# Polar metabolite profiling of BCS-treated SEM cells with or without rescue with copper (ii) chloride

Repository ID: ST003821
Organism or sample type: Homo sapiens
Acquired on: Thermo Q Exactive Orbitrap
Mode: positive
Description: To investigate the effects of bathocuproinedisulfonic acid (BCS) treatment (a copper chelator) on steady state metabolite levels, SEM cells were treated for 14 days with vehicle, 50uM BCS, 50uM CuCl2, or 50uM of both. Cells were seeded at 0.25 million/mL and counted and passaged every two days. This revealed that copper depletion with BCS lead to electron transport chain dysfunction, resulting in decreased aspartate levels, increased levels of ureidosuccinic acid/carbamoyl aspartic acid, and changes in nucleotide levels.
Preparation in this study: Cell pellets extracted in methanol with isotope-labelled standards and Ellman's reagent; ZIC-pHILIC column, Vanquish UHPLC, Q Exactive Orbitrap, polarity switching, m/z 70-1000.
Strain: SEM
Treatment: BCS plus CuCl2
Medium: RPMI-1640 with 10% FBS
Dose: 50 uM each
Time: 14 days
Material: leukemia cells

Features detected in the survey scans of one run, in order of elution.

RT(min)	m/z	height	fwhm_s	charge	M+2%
16.36	236.164	5.1e4	156	-	-
16.39	172.133	6.4e5	215	-	-
16.39	194.085	1.5e5	106	-	-
16.39	95.060	1.4e5	127	-	-
16.39	198.112	9.5e4	149	-	-
16.39	109.101	9.0e4	517	-	-
16.39	214.099	7.4e4	96	-	-
16.39	188.128	7.4e4	218	-	-
16.39	156.102	7.3e4	502	-	-
16.39	147.080	7.2e4	142	-	-
16.39	618.068	6.9e4	90	-	-
16.39	106.086	6.7e4	133	-	-
16.39	158.117	6.6e4	487	-	-
16.39	162.076	6.5e4	170	-	-
16.39	428.274	6.3e4	83	-	-
16.39	273.253	5.9e4	66	-	-
16.39	289.248	5.7e4	60	-	-
16.39	253.180	5.6e4	454	-	-
16.39	227.102	5.5e4	130	-	-
16.41	168.138	1.9e5	152	-	-
16.51	365.205	6.1e4	119	-	-
16.54	383.216	1.0e5	163	-	-
16.56	142.086	8.0e4	210	-	-
16.56	125.107	5.4e4	229	-	-
16.56	222.112	5.3e4	364	-	-
16.62	712.358	6.0e4	14	-	-
16.72	261.121	7.3e4	178	-	-
16.74	171.102	6.1e4	60	-	-
16.77	166.086	5.1e4	178	-	-
16.95	202.180	3.1e5	560	-	-
16.95	444.378	7.4e4	54	-	-
16.95	280.983	6.0e4	192	-	-
16.97	461.357	6.1e4	97	-	-
17.05	311.944	1.7e5	163	-	-
17.10	302.243	5.6e4	100	-	-
17.13	270.148	2.9e5	69	1	-
17.13	449.336	8.4e4	96	-	-
17.13	367.092	8.0e4	91	-	-
17.13	518.256	6.7e4	83	-	-
17.13	441.269	6.1e4	82	-	-
17.15	334.960	5.6e4	167	-	-
17.26	210.100	6.4e4	106	-	-
17.31	335.944	6.9e4	158	-	-
17.36	257.967	1.1e5	163	-	-
17.36	256.984	5.9e4	171	-	-
17.38	351.936	2.2e5	149	-	-
17.38	346.981	9.5e4	151	-	-
17.41	216.011	5.8e4	123	-	-
17.44	124.097	5.7e4	166	-	-
17.51	375.936	1.6e5	186	-	-
17.56	233.967	1.4e5	148	-	-
17.69	390.876	5.5e4	128	-	-
17.77	274.994	1.3e5	129	-	-
17.80	174.001	1.3e5	86	-	-
17.80	393.945	6.4e4	126	-	-
17.82	198.001	2.3e5	128	-	-
17.85	452.879	1.5e5	143	-	-
17.85	352.920	1.2e5	149	-	-
17.87	297.959	1.1e5	131	-	-
17.87	135.076	8.3e4	29	-	-
17.90	315.969	6.1e4	83	-	-
17.92	378.899	1.1e5	143	-	-
17.92	244.932	6.2e4	250	-	-
17.92	193.095	5.1e4	187	-	-
17.98	197.017	1.6e5	137	-	-
17.98	273.960	9.1e4	89	-	-
18.08	274.944	1.4e5	109	-	-
18.08	418.892	6.6e4	60	-	-
18.10	374.902	3.4e5	66	1	-
18.10	438.840	1.2e5	43	-	-
18.10	120.024	1.1e5	97	-	-
18.13	119.040	1.3e5	94	-	-
18.13	344.891	5.0e4	28	-	-
18.18	161.050	1.8e5	109	-	-
18.18	422.864	8.4e4	29	-	-
18.21	143.040	4.0e5	132	-	-
18.21	296.925	1.9e5	34	-	-
18.21	378.873	8.6e4	23	-	-
18.21	202.934	6.3e4	15	-	-
18.21	266.914	5.0e4	19	-	-
18.23	218.949	1.3e5	23	-	-
18.23	362.897	8.5e4	12	-	-
18.23	400.855	8.1e4	8	-	-
18.23	268.893	5.1e4	12	-	-
18.28	464.842	7.5e4	11	-	-
18.28	570.807	6.1e4	9	-	-
18.31	129.139	3.6e5	45	-	-
18.34	158.165	4.8e5	61	1	-
18.34	223.063	8.5e4	46	-	-
18.36	111.117	7.0e4	112	-	-
18.41	256.059	8.1e4	6	-	-
18.41	378.903	6.8e4	10	-	-
18.43	72.081	2.7e5	94	-	-
18.43	202.922	1.4e5	15	-	-
18.43	250.177	1.0e5	18	-	-
18.46	286.928	3.3e5	35	-	-
18.46	84.963	1.3e5	13	-	-
18.46	356.855	1.0e5	7	-	-
18.46	441.296	8.4e4	10	-	-
18.48	292.908	2.5e5	32	-	-
